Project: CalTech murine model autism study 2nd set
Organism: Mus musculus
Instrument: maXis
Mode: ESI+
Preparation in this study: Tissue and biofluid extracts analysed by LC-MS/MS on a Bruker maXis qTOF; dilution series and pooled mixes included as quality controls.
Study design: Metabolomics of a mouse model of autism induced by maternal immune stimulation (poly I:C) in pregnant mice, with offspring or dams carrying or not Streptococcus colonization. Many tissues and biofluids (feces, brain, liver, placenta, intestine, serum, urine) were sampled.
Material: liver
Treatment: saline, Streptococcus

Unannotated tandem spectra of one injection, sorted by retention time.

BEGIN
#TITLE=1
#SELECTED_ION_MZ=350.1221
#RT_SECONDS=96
98.033(6.9%)
137.050(8.2%)
141.067(7.2%)
143.045(5.9%)
143.052(8.2%)
154.035(8.9%)
156.073(6.9%)
167.067(5.6%)
175.075(7.9%)
189.127(8.5%)
190.126(6.9%)
201.006(5.6%)
201.065(5.6%)
207.106(7.5%)
209.064(5.9%)
211.992(7.9%)
213.122(7.2%)
221.130(15.1%)
224.988(7.2%)
225.045(9.5%)
228.972(6.6%)
241.040(6.2%)
252.098(6.2%)
254.063(16.1%)
267.069(8.5%)
270.108(7.5%)
283.073(13.1%)
296.002(5.2%)
307.104(5.2%)
315.148(7.2%)
315.162(8.9%)
331.130(5.9%)
332.036(8.2%)
333.163(5.6%)
348.158(7.5%)
350.120(100.0%)
END

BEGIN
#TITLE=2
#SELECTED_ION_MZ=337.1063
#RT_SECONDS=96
106.066(13.0%)
123.051(10.8%)
126.057(9.4%)
128.062(16.1%)
131.003(8.1%)
132.076(10.8%)
145.027(10.3%)
145.057(9.0%)
156.104(18.4%)
162.080(14.8%)
184.104(8.5%)
186.062(11.2%)
207.024(6.7%)
216.980(8.1%)
222.123(9.9%)
240.038(6.7%)
244.031(13.9%)
244.080(8.1%)
246.026(8.5%)
248.821(9.0%)
253.021(13.0%)
260.995(11.2%)
274.052(12.6%)
283.067(8.5%)
283.977(11.7%)
289.997(17.0%)
290.122(8.1%)
292.127(9.0%)
296.088(9.4%)
300.102(11.7%)
307.114(6.3%)
308.005(13.9%)
308.042(8.5%)
310.048(12.6%)
323.155(8.5%)
337.108(100.0%)
END

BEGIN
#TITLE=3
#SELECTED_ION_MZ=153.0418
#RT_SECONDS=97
110.033(10.8%)
136.017(20.5%)
151.027(4.2%)
153.041(100.0%)
END

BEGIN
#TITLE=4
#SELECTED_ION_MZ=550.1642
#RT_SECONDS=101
85.027(100.0%)
97.027(28.2%)
130.050(21.8%)
145.050(85.4%)
177.038(28.2%)
208.067(34.2%)
211.073(17.5%)
226.067(23.5%)
235.025(20.1%)
238.077(41.0%)
243.043(50.4%)
245.059(40.6%)
253.072(23.1%)
256.083(32.9%)
310.131(41.0%)
321.062(29.9%)
328.137(24.8%)
355.081(20.5%)
379.109(32.9%)
385.096(22.6%)
388.105(29.1%)
419.109(25.6%)
421.096(22.2%)
434.112(19.2%)
451.129(50.0%)
452.138(20.9%)
460.128(55.1%)
492.590(20.5%)
523.166(35.5%)
532.145(64.1%)
532.657(47.4%)
533.163(34.6%)
533.673(20.1%)
541.162(74.4%)
541.662(85.1%)
550.161(61.1%)
END

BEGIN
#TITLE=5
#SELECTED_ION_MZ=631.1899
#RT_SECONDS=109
85.026(17.3%)
101.025(18.4%)
115.038(12.2%)
127.040(12.2%)
130.052(13.6%)
136.061(12.2%)
142.033(16.1%)
145.049(25.5%)
168.013(13.3%)
176.068(12.7%)
177.036(24.6%)
185.038(13.6%)
231.038(17.8%)
235.022(14.2%)
243.043(12.5%)
288.065(13.6%)
289.101(14.7%)
385.096(23.2%)
386.104(12.7%)
418.107(14.5%)
442.127(12.7%)
460.128(22.4%)
469.135(13.6%)
484.145(12.2%)
532.141(15.9%)
532.663(12.2%)
541.169(15.6%)
550.135(19.8%)
550.173(22.9%)
605.209(11.9%)
613.195(37.1%)
614.200(15.0%)
622.180(53.0%)
622.700(21.3%)
623.181(29.5%)
631.191(100.0%)
END

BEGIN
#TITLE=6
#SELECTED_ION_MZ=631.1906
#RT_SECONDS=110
97.028(9.2%)
127.041(13.8%)
130.046(17.5%)
145.051(19.8%)
163.058(14.9%)
177.036(27.1%)
179.045(15.4%)
180.064(13.8%)
193.075(10.3%)
208.058(14.0%)
220.059(15.6%)
233.041(9.0%)
235.022(10.6%)
238.073(22.5%)
243.050(9.0%)
274.097(19.5%)
289.096(16.1%)
311.072(10.8%)
421.088(32.0%)
460.133(20.2%)
484.105(12.6%)
487.087(11.3%)
532.153(16.8%)
532.657(13.1%)
541.149(15.4%)
541.172(15.2%)
541.656(16.6%)
550.121(14.3%)
550.168(37.2%)
550.667(10.3%)
551.171(9.9%)
613.180(18.8%)
613.679(17.2%)
622.187(40.5%)
623.177(19.3%)
631.192(100.0%)
END

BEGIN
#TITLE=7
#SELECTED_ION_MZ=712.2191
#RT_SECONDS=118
85.028(36.8%)
106.114(11.1%)
111.041(10.2%)
125.027(11.1%)
127.040(27.4%)
130.048(11.9%)
145.055(9.7%)
177.056(9.1%)
238.078(14.7%)
243.045(10.5%)
245.060(16.1%)
256.080(15.8%)
274.091(16.3%)
329.060(9.4%)
385.097(18.6%)
418.099(9.1%)
427.136(10.8%)
433.111(12.7%)
442.111(15.0%)
472.202(13.0%)
523.650(10.2%)
532.167(13.6%)
542.151(14.1%)
550.668(13.9%)
572.221(9.1%)
614.191(9.4%)
622.179(21.6%)
646.169(11.9%)
659.169(9.1%)
694.211(19.4%)
703.215(58.4%)
703.720(29.6%)
704.210(26.6%)
704.700(12.5%)
710.712(9.4%)
712.227(100.0%)
END

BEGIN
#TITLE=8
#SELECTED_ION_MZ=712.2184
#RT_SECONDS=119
120.042(12.6%)
127.036(10.8%)
130.051(16.2%)
145.050(25.3%)
163.059(11.1%)
211.026(14.2%)
238.074(12.1%)
243.040(24.5%)
244.047(12.9%)
244.083(9.0%)
245.063(13.7%)
257.071(10.6%)
274.093(24.5%)
275.072(10.8%)
351.071(13.9%)
387.107(16.5%)
418.115(15.0%)
421.094(18.3%)
436.157(11.3%)
442.116(8.5%)
541.167(16.0%)
575.696(9.3%)
613.185(11.3%)
613.666(9.3%)
622.182(32.7%)
622.686(27.3%)
623.683(10.8%)
631.197(10.3%)
632.194(12.4%)
694.214(20.9%)
694.717(12.6%)
703.216(40.5%)
703.710(37.1%)
704.220(21.7%)
704.703(11.1%)
712.216(100.0%)
END

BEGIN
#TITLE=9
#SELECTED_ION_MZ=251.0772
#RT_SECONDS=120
110.059(3.7%)
126.053(2.3%)
127.038(100.0%)
136.062(27.9%)
137.046(83.1%)
138.054(9.9%)
164.987(6.9%)
181.048(3.5%)
182.985(2.6%)
182.999(3.7%)
191.021(2.0%)
195.929(2.9%)
199.165(3.7%)
201.006(8.2%)
208.085(2.6%)
215.062(4.8%)
216.970(3.7%)
218.997(6.0%)
219.012(6.9%)
224.020(2.3%)
229.008(8.9%)
235.107(4.5%)
END

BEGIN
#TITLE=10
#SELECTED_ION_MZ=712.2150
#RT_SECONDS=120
85.027(14.8%)
127.039(19.4%)
137.049(18.8%)
145.050(31.3%)
163.062(28.7%)
170.024(15.4%)
192.064(15.6%)
208.059(18.3%)
213.072(11.3%)
220.057(16.2%)
238.071(33.9%)
274.096(31.3%)
305.109(13.0%)
346.057(11.3%)
366.114(12.2%)
379.107(19.4%)
409.098(11.6%)
421.082(26.7%)
442.061(16.5%)
442.122(25.2%)
497.600(12.5%)
532.157(19.7%)
541.155(28.1%)
614.186(10.7%)
623.191(10.7%)
628.143(15.1%)
694.228(12.2%)
694.723(15.1%)
703.210(22.3%)
703.709(28.4%)
704.045(13.9%)
704.161(17.7%)
704.192(12.8%)
704.239(12.8%)
704.700(13.3%)
712.216(100.0%)
END

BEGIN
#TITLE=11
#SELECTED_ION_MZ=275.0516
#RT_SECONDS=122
86.099(15.0%)
97.025(11.5%)
103.018(8.4%)
120.081(9.7%)
127.037(53.3%)
129.167(8.4%)
134.049(13.7%)
139.064(7.5%)
143.057(14.1%)
149.022(100.0%)
150.028(8.4%)
164.984(8.8%)
167.031(11.9%)
182.990(11.9%)
192.069(7.5%)
195.114(9.3%)
198.966(11.5%)
199.971(18.1%)
200.057(9.7%)
200.973(7.9%)
201.005(14.1%)
202.964(8.8%)
204.978(7.0%)
205.001(7.0%)
207.002(10.1%)
214.105(7.9%)
229.012(15.9%)
231.017(9.7%)
240.994(9.7%)
242.157(19.4%)
246.992(7.0%)
258.140(26.4%)
262.086(9.7%)
263.071(10.1%)
267.151(21.6%)
273.156(10.6%)
END

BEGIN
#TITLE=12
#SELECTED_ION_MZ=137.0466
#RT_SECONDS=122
90.949(8.1%)
108.039(4.7%)
119.033(7.0%)
121.048(8.1%)
137.046(100.0%)
END

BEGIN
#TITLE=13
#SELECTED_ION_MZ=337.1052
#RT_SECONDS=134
85.028(9.2%)
98.059(16.5%)
113.061(12.4%)
115.074(10.1%)
118.089(14.2%)
127.043(10.6%)
136.058(9.2%)
142.056(12.4%)
146.117(8.7%)
155.079(12.4%)
162.080(13.3%)
164.988(7.8%)
165.010(7.8%)
169.017(11.9%)
172.097(8.7%)
172.952(12.4%)
173.014(11.0%)
182.011(8.3%)
188.072(12.4%)
205.101(13.8%)
209.039(10.6%)
211.027(13.8%)
214.048(23.4%)
214.103(10.1%)
234.131(11.0%)
240.054(11.9%)
245.063(10.1%)
246.986(10.1%)
253.118(11.9%)
254.092(9.6%)
254.947(7.8%)
272.153(11.0%)
310.105(8.3%)
318.117(10.1%)
335.133(20.6%)
337.104(100.0%)
END

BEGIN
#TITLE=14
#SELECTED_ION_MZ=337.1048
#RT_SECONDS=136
130.990(12.1%)
136.059(10.0%)
158.080(8.5%)
166.054(10.7%)
167.024(8.5%)
168.982(9.3%)
172.069(13.5%)
177.013(9.3%)
179.031(10.7%)
179.078(8.5%)
186.020(8.9%)
186.079(12.1%)
188.057(8.5%)
191.114(8.5%)
192.064(11.4%)
214.075(13.5%)
228.086(8.9%)
229.100(10.3%)
238.045(8.9%)
238.115(9.3%)
245.056(9.3%)
247.015(10.3%)
247.120(11.0%)
253.045(11.7%)
253.072(9.6%)
255.084(10.0%)
268.123(8.9%)
283.095(14.9%)
290.114(22.8%)
294.065(9.6%)
306.352(8.9%)
308.068(9.3%)
318.126(12.5%)
319.161(9.6%)
326.080(12.5%)
337.106(100.0%)
END

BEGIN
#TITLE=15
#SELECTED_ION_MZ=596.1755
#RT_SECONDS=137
81.006(9.6%)
97.030(12.9%)
105.074(10.7%)
109.028(14.2%)
126.060(14.8%)
127.039(92.6%)
130.047(30.1%)
142.031(15.9%)
144.011(9.3%)
179.058(14.5%)
184.046(11.0%)
200.073(9.6%)
208.064(30.1%)
209.066(17.3%)
225.123(9.3%)
238.071(14.8%)
239.075(9.9%)
243.037(12.3%)
245.063(13.7%)
252.088(11.2%)
253.032(9.9%)
253.072(21.9%)
256.081(12.9%)
271.082(97.6%)
274.091(60.0%)
305.083(9.3%)
386.099(12.9%)
407.128(9.0%)
416.060(10.4%)
433.105(11.0%)
433.130(20.5%)
512.135(17.3%)
542.151(10.4%)
576.206(11.0%)
578.165(20.3%)
596.180(100.0%)
END

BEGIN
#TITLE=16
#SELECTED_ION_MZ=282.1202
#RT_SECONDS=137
114.965(9.6%)
116.079(11.1%)
119.033(13.1%)
136.011(12.6%)
136.039(13.1%)
136.061(100.0%)
140.075(20.2%)
141.047(6.6%)
172.951(9.1%)
182.080(8.1%)
187.014(15.1%)
201.063(6.1%)
232.894(8.6%)
234.992(9.6%)
238.068(17.2%)
239.023(9.6%)
239.040(16.2%)
244.066(9.6%)
245.053(9.6%)
253.799(8.6%)
255.855(5.6%)
258.005(6.6%)
262.041(6.1%)
262.117(10.6%)
263.156(14.1%)
263.890(8.1%)
265.138(18.7%)
266.089(5.6%)
266.142(17.7%)
267.149(17.2%)
274.149(11.1%)
END

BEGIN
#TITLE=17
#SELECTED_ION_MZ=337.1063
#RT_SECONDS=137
84.077(7.1%)
101.100(8.3%)
127.037(22.2%)
130.058(7.9%)
158.083(6.8%)
160.060(10.9%)
170.080(7.5%)
172.123(11.7%)
175.110(8.3%)
186.074(13.9%)
188.146(9.0%)
199.090(7.9%)
214.099(7.9%)
235.169(7.5%)
236.046(10.2%)
244.119(11.7%)
246.096(7.5%)
248.051(12.0%)
253.117(7.1%)
258.086(7.5%)
273.110(7.1%)
274.128(15.0%)
276.046(9.0%)
281.015(8.3%)
284.125(7.1%)
290.095(10.5%)
290.127(30.1%)
300.105(18.8%)
307.141(8.6%)
319.138(9.8%)
321.108(7.5%)
321.149(9.0%)
326.080(12.4%)
335.129(14.3%)
335.195(8.3%)
337.105(100.0%)
END

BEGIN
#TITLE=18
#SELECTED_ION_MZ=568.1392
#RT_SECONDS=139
130.050(17.6%)
136.038(9.8%)
140.017(7.1%)
142.032(3.8%)
169.040(5.5%)
171.990(5.8%)
177.033(32.8%)
178.085(3.5%)
181.058(8.3%)
186.812(3.6%)
199.984(4.4%)
208.056(4.9%)
211.018(3.8%)
231.045(30.9%)
235.024(7.9%)
237.124(3.5%)
241.063(6.0%)
243.044(23.4%)
244.046(8.1%)
245.054(8.1%)
276.145(4.6%)
306.068(5.0%)
306.101(5.4%)
421.085(9.3%)
423.071(4.8%)
475.092(7.1%)
526.132(3.6%)
531.106(3.7%)
541.623(3.7%)
550.067(7.8%)
550.126(100.0%)
551.132(28.4%)
552.115(8.5%)
553.123(4.9%)
565.186(4.8%)
568.131(3.7%)
END

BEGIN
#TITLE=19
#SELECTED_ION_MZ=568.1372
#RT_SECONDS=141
97.063(6.2%)
130.049(10.9%)
138.061(8.1%)
148.074(7.3%)
149.035(9.0%)
168.015(6.8%)
170.031(14.1%)
172.062(6.8%)
177.034(51.5%)
178.032(6.2%)
178.087(6.4%)
193.061(11.3%)
200.093(10.3%)
202.045(6.2%)
208.061(9.2%)
231.043(33.1%)
233.005(6.2%)
235.021(10.0%)
241.064(6.2%)
243.044(17.7%)
245.061(17.7%)
288.063(8.1%)
306.077(7.9%)
315.075(9.8%)
421.086(15.0%)
466.206(7.0%)
475.096(13.0%)
502.650(7.3%)
529.205(10.0%)
549.242(8.5%)
550.121(100.0%)
551.133(25.2%)
552.124(25.2%)
553.162(6.4%)
566.191(9.8%)
568.136(11.7%)
END

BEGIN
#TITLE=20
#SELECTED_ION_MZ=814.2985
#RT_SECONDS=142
81.034(4.9%)
102.050(6.2%)
132.084(9.3%)
145.046(7.9%)
166.088(21.3%)
178.083(7.1%)
179.088(5.2%)
192.054(5.6%)
216.103(6.4%)
217.122(5.6%)
244.098(6.4%)
252.078(7.4%)
264.128(19.9%)
274.110(5.7%)
282.130(4.9%)
289.026(5.6%)
292.112(19.8%)
293.124(12.3%)
294.128(7.1%)
304.052(5.1%)
308.088(5.4%)
310.130(100.0%)
311.136(12.7%)
328.140(6.6%)
471.189(7.4%)
472.185(52.2%)
473.190(11.2%)
511.076(4.9%)
615.270(5.1%)
634.240(7.4%)
638.148(5.1%)
702.507(6.9%)
733.201(10.1%)
796.293(25.3%)
797.272(6.8%)
814.305(46.8%)
END

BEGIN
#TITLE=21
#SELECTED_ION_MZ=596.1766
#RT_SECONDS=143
127.040(26.7%)
130.054(5.6%)
137.046(17.6%)
142.049(7.4%)
145.051(6.1%)
162.023(10.3%)
162.054(6.1%)
164.071(7.8%)
165.056(8.9%)
179.050(18.1%)
180.052(5.5%)
192.068(7.2%)
208.063(22.3%)
220.063(6.8%)
226.073(8.9%)
235.060(5.9%)
238.071(31.4%)
239.075(8.4%)
243.039(5.2%)
245.061(9.4%)
253.066(9.6%)
256.081(10.4%)
271.082(47.4%)
272.086(6.6%)
274.092(29.6%)
289.095(6.9%)
291.064(12.1%)
305.077(25.4%)
320.090(5.5%)
386.099(9.3%)
467.114(5.2%)
512.129(12.1%)
542.141(5.1%)
560.153(7.4%)
578.169(21.8%)
596.177(100.0%)
END

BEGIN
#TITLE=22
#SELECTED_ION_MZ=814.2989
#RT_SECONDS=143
120.081(19.3%)
132.065(4.7%)
162.093(4.4%)
165.057(5.8%)
166.089(15.8%)
178.089(4.3%)
216.110(8.1%)
244.102(9.6%)
246.108(9.6%)
264.125(22.1%)
265.127(5.7%)
266.111(5.2%)
270.044(4.4%)
274.105(4.4%)
275.084(5.4%)
292.120(42.4%)
308.091(6.0%)
310.131(100.0%)
311.135(18.5%)
328.138(4.7%)
359.128(6.1%)
384.111(5.8%)
472.185(30.3%)
473.193(11.5%)
474.192(8.7%)
560.217(4.9%)
599.609(5.7%)
614.127(5.4%)
652.199(4.4%)
690.211(4.4%)
713.226(4.7%)
742.349(6.7%)
796.283(47.0%)
797.295(6.9%)
798.296(4.7%)
814.300(78.3%)
END

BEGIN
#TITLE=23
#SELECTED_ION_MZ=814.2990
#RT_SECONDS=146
120.080(5.0%)
127.041(7.4%)
130.068(5.6%)
136.043(3.6%)
145.049(6.3%)
166.088(9.9%)
188.870(4.6%)
193.053(4.2%)
242.073(3.4%)
244.100(8.9%)
245.102(4.5%)
246.123(6.4%)
252.073(7.7%)
264.123(18.0%)
282.135(7.4%)
292.117(35.6%)
293.119(6.9%)
310.128(100.0%)
311.130(15.2%)
384.114(5.2%)
426.168(4.0%)
444.129(4.2%)
444.181(4.6%)
454.182(3.5%)
455.187(3.4%)
456.128(3.8%)
472.183(40.7%)
473.183(9.4%)
474.331(4.0%)
634.238(8.1%)
635.240(4.6%)
703.128(3.9%)
778.298(6.5%)
796.288(30.6%)
797.282(10.6%)
814.300(67.9%)
END

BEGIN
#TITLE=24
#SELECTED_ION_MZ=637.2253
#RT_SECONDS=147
127.037(32.5%)
144.086(10.6%)
146.059(31.9%)
165.050(7.7%)
170.035(5.8%)
188.044(8.9%)
188.072(95.7%)
189.074(9.3%)
199.008(5.6%)
199.041(6.2%)
202.076(7.5%)
204.189(7.5%)
205.096(100.0%)
206.097(13.9%)
208.096(5.8%)
222.092(6.6%)
223.010(6.2%)
232.030(5.8%)
271.079(19.5%)
288.104(6.8%)
289.093(14.9%)
361.094(5.8%)
363.145(6.0%)
370.113(6.4%)
433.141(9.1%)
434.140(6.0%)
473.181(5.8%)
509.158(10.1%)
598.262(6.6%)
616.182(6.4%)
618.176(5.6%)
634.111(9.5%)
634.278(8.3%)
635.160(6.6%)
635.251(8.1%)
637.232(15.5%)
END

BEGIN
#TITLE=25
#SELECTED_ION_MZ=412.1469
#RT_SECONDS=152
95.086(3.9%)
111.038(4.4%)
119.033(5.4%)
127.041(5.7%)
136.063(100.0%)
150.054(2.9%)
153.057(3.2%)
164.996(4.9%)
169.050(4.3%)
180.103(3.1%)
192.063(2.9%)
201.123(3.0%)
216.123(3.0%)
219.120(3.0%)
230.104(3.2%)
232.081(3.0%)
239.124(3.3%)
272.081(4.1%)
273.069(2.9%)
274.089(3.3%)
283.028(3.9%)
283.133(5.3%)
287.097(3.2%)
299.077(10.0%)
307.111(3.2%)
322.155(3.8%)
337.050(3.0%)
346.908(4.1%)
369.426(4.5%)
375.155(3.1%)
383.189(3.6%)
392.134(6.3%)
397.145(3.0%)
402.709(4.4%)
410.148(10.3%)
412.147(80.2%)
END

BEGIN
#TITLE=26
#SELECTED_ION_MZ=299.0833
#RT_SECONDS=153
97.028(14.4%)
98.098(8.1%)
110.073(4.1%)
127.026(3.7%)
136.061(100.0%)
137.043(5.2%)
137.068(19.8%)
138.049(4.9%)
162.105(6.7%)
165.034(5.6%)
166.078(4.3%)
173.070(5.1%)
174.021(3.9%)
175.036(8.1%)
182.099(4.9%)
193.060(4.1%)
196.063(4.5%)
208.064(5.2%)
208.106(9.2%)
209.128(3.9%)
213.016(6.0%)
213.065(6.2%)
221.155(3.9%)
223.057(5.2%)
228.117(3.9%)
229.017(4.9%)
243.018(5.4%)
254.093(4.5%)
255.119(3.9%)
268.060(6.2%)
279.099(8.2%)
292.106(5.1%)
293.746(7.5%)
297.139(19.1%)
299.079(16.7%)
END

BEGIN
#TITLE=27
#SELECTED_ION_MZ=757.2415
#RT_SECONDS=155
85.028(3.8%)
127.039(94.0%)
128.043(11.9%)
145.048(7.3%)
153.061(3.4%)
163.059(6.0%)
179.051(4.4%)
195.071(3.7%)
238.072(5.5%)
243.049(3.3%)
243.093(4.0%)
252.080(9.8%)
253.052(4.8%)
253.073(7.3%)
254.114(3.5%)
271.082(100.0%)
272.085(7.4%)
274.108(3.3%)
305.078(4.3%)
310.124(3.8%)
325.117(12.3%)
326.113(5.4%)
384.128(5.0%)
416.109(4.2%)
433.134(36.8%)
434.143(5.9%)
441.158(4.8%)
451.143(7.8%)
455.111(7.9%)
487.156(3.7%)
492.266(4.9%)
585.685(3.3%)
595.180(7.0%)
596.181(7.1%)
597.699(3.3%)
757.240(4.0%)
END

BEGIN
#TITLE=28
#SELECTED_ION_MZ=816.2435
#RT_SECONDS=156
136.063(6.3%)
151.038(2.4%)
159.068(3.0%)
162.081(2.3%)
179.049(3.6%)
188.058(8.0%)
192.059(2.5%)
206.071(2.8%)
216.054(2.7%)
216.998(2.7%)
217.140(3.3%)
234.062(5.1%)
252.074(100.0%)
253.075(12.7%)
254.072(6.2%)
295.043(2.9%)
312.133(2.3%)
340.061(2.7%)
351.069(2.9%)
367.147(3.3%)
381.133(2.5%)
383.171(2.8%)
384.073(2.3%)
384.116(84.6%)
385.122(9.8%)
386.120(5.4%)
434.123(3.9%)
441.012(2.5%)
442.161(2.4%)
516.077(2.6%)
520.236(2.7%)
566.273(2.5%)
608.168(2.5%)
707.815(2.7%)
726.145(2.4%)
813.290(2.4%)
END

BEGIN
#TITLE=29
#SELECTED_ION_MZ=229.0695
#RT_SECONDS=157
86.095(10.6%)
116.073(28.6%)
131.068(10.3%)
140.067(4.8%)
146.959(6.6%)
147.043(10.6%)
157.082(14.1%)
159.043(4.2%)
160.970(5.3%)
168.069(4.5%)
175.032(7.7%)
176.050(9.3%)
176.098(6.1%)
182.063(5.0%)
182.089(4.5%)
183.017(4.5%)
184.074(8.2%)
185.062(2.9%)
186.078(4.8%)
186.956(10.9%)
187.079(10.9%)
187.953(5.0%)
192.085(6.4%)
210.073(6.1%)
210.111(9.8%)
211.081(5.0%)
218.021(5.8%)
219.052(8.2%)
222.107(11.7%)
229.067(100.0%)
END

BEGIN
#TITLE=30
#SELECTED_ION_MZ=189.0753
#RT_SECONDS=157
85.027(28.5%)
95.070(10.1%)
113.059(100.0%)
114.061(6.0%)
116.064(7.9%)
118.065(5.3%)
119.000(4.1%)
120.976(4.3%)
140.107(6.2%)
142.166(9.4%)
142.962(7.2%)
144.078(4.6%)
146.061(5.8%)
153.057(3.6%)
154.076(5.8%)
155.085(5.8%)
161.043(5.8%)
164.970(5.0%)
165.981(3.8%)
171.100(4.3%)
171.997(5.8%)
183.022(5.0%)
189.075(4.8%)
END

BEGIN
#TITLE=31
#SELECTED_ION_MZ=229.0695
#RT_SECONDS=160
95.077(5.4%)
98.998(4.9%)
115.842(4.5%)
116.083(8.2%)
124.040(5.6%)
127.039(7.8%)
130.082(4.9%)
131.052(5.2%)
131.071(13.9%)
152.990(7.1%)
157.995(8.2%)
177.046(4.0%)
181.010(4.9%)
191.102(7.1%)
202.177(5.9%)
204.965(4.9%)
209.150(7.1%)
210.113(4.5%)
210.134(4.7%)
216.133(8.2%)
229.067(100.0%)
END

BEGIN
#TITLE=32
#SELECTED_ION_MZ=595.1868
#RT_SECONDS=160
127.039(100.0%)
128.042(4.8%)
130.048(6.0%)
159.010(4.0%)
164.071(3.4%)
169.055(2.9%)
179.075(5.2%)
184.044(4.0%)
192.066(5.2%)
207.061(3.9%)
208.061(14.1%)
209.066(4.8%)
220.058(4.7%)
223.059(3.5%)
226.074(5.9%)
235.061(8.0%)
238.070(11.5%)
243.044(2.9%)
245.065(3.4%)
253.072(19.2%)
256.085(3.5%)
271.081(92.9%)
272.088(10.9%)
274.092(14.3%)
287.073(4.0%)
289.091(6.5%)
305.083(10.6%)
433.138(15.9%)
437.110(4.6%)
503.134(2.9%)
512.135(7.7%)
513.152(3.0%)
542.134(3.2%)
543.156(3.2%)
578.169(10.1%)
593.279(3.0%)
END

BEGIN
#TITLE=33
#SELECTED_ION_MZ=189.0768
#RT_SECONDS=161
85.027(34.9%)
110.970(2.7%)
113.060(100.0%)
114.062(8.7%)
115.035(3.4%)
125.072(2.7%)
125.945(2.9%)
128.070(2.8%)
130.050(2.6%)
131.002(4.1%)
132.102(3.0%)
144.069(2.5%)
146.074(2.3%)
148.094(2.8%)
149.012(2.8%)
161.044(2.5%)
164.974(3.0%)
166.961(2.4%)
167.124(2.3%)
167.959(2.3%)
168.033(3.5%)
173.077(2.9%)
177.003(2.6%)
189.074(23.7%)
END

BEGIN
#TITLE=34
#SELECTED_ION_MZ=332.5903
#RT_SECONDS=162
76.040(43.6%)
84.043(89.7%)
85.030(33.3%)
86.063(46.1%)
96.048(35.9%)
115.037(34.6%)
116.070(35.9%)
127.040(70.5%)
133.063(39.7%)
142.086(33.3%)
144.058(61.5%)
149.061(100.0%)
151.049(37.2%)
155.044(34.6%)
162.074(33.3%)
169.138(42.3%)
177.029(41.0%)
219.086(51.3%)
229.161(38.5%)
246.092(42.3%)
254.106(39.7%)
261.123(65.4%)
272.118(44.9%)
275.163(41.0%)
284.101(34.6%)
291.134(44.9%)
293.099(55.1%)
304.184(38.5%)
311.100(35.9%)
315.194(39.7%)
318.813(38.5%)
318.842(44.9%)
319.098(52.6%)
325.124(55.1%)
330.099(37.2%)
330.668(34.6%)
END

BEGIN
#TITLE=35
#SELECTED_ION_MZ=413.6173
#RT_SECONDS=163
86.095(70.0%)
113.062(31.5%)
127.037(46.1%)
129.053(26.9%)
134.055(32.3%)
134.094(43.1%)
136.061(40.8%)
137.062(25.4%)
147.075(30.0%)
149.047(26.9%)
157.102(33.8%)
158.088(27.7%)
162.057(24.6%)
198.081(26.9%)
207.025(28.5%)
226.073(26.1%)
231.070(48.5%)
245.097(32.3%)
246.127(27.7%)
252.082(32.3%)
262.129(30.8%)
292.092(35.4%)
302.182(25.4%)
308.154(33.8%)
334.130(29.2%)
335.086(26.9%)
348.119(25.4%)
356.124(56.9%)
363.159(29.2%)
365.135(36.2%)
375.153(31.5%)
380.128(46.1%)
381.124(34.6%)
381.167(38.5%)
384.681(25.4%)
399.176(100.0%)
END

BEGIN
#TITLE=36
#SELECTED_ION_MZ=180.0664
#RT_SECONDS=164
77.034(3.8%)
79.042(3.8%)
79.054(3.5%)
105.033(4.0%)
108.044(50.8%)
122.057(3.8%)
124.044(2.7%)
134.020(4.8%)
134.060(14.2%)
135.066(7.9%)
142.042(6.7%)
152.070(89.4%)
153.055(3.3%)
153.074(8.7%)
157.026(5.4%)
157.961(4.8%)
161.108(3.3%)
175.981(5.6%)
180.063(100.0%)
END

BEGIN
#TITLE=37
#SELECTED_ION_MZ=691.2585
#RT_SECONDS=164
85.030(16.8%)
127.038(15.8%)
130.067(9.4%)
136.060(7.9%)
168.089(10.8%)
183.091(17.5%)
188.070(24.7%)
218.059(15.3%)
229.098(100.0%)
230.099(16.8%)
231.169(7.9%)
253.090(10.3%)
258.112(10.6%)
259.118(8.4%)
260.133(10.3%)
271.084(9.4%)
276.126(17.0%)
283.110(10.8%)
284.061(8.6%)
290.960(7.9%)
303.127(8.2%)
316.114(17.0%)
331.121(9.6%)
332.113(19.4%)
349.143(82.7%)
390.114(7.9%)
393.182(8.2%)
455.127(17.3%)
478.127(13.0%)
511.197(14.9%)
512.200(8.6%)
579.145(10.6%)
673.245(73.1%)
674.245(19.2%)
676.164(11.3%)
691.257(67.4%)
END

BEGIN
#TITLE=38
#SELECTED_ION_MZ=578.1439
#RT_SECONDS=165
119.039(4.1%)
130.051(6.4%)
136.062(94.9%)
137.064(11.6%)
148.116(3.7%)
154.051(4.6%)
159.063(4.0%)
164.077(5.8%)
182.088(4.4%)
192.068(3.7%)
213.123(6.0%)
226.073(7.6%)
243.041(7.4%)
259.111(8.7%)
261.123(7.9%)
274.088(8.4%)
298.097(4.7%)
319.168(4.4%)
348.073(32.1%)
349.074(5.4%)
350.073(3.8%)
428.038(38.9%)
429.040(5.8%)
437.155(17.1%)
497.124(4.1%)
503.166(18.8%)
536.620(5.6%)
560.137(12.1%)
560.639(8.6%)
561.137(4.1%)
566.201(4.2%)
569.141(31.8%)
569.440(3.9%)
569.640(10.7%)
570.143(10.4%)
578.145(100.0%)
END

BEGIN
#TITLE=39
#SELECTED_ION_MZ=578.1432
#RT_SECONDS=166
132.041(5.3%)
136.041(6.2%)
136.062(100.0%)
137.063(8.7%)
142.086(6.3%)
157.044(5.6%)
157.109(5.0%)
184.096(5.4%)
220.063(5.5%)
228.146(6.3%)
238.068(6.2%)
243.042(11.4%)
259.114(7.8%)
261.110(7.6%)
274.089(5.2%)
288.045(4.9%)
292.101(4.8%)
323.111(9.8%)
348.038(5.7%)
348.073(23.7%)
365.060(4.8%)
366.116(5.0%)
391.115(4.9%)
428.038(54.0%)
429.046(6.2%)
437.151(23.2%)
439.156(6.2%)
497.133(5.1%)
503.157(21.5%)
504.110(5.2%)
560.133(5.3%)
560.642(12.0%)
569.081(7.6%)
569.141(30.4%)
569.641(25.1%)
578.144(85.8%)
END

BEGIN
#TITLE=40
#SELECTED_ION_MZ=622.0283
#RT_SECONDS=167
136.062(5.5%)
210.928(1.7%)
243.936(1.9%)
247.938(4.1%)
248.916(1.7%)
267.938(2.3%)
286.119(1.6%)
287.945(1.8%)
289.942(2.4%)
290.929(2.0%)
298.095(1.9%)
331.944(1.7%)
349.958(2.5%)
352.940(2.5%)
362.397(1.7%)
393.949(1.6%)
393.976(3.0%)
394.975(1.8%)
395.975(1.9%)
413.981(2.9%)
414.972(1.8%)
415.971(1.7%)
453.090(1.9%)
455.986(3.5%)
475.996(1.8%)
477.990(2.6%)
519.685(1.7%)
519.994(2.0%)
530.234(1.9%)
540.008(12.4%)
541.012(1.7%)
558.015(3.7%)
601.680(1.7%)
619.169(5.3%)
619.244(1.6%)
622.030(100.0%)
END
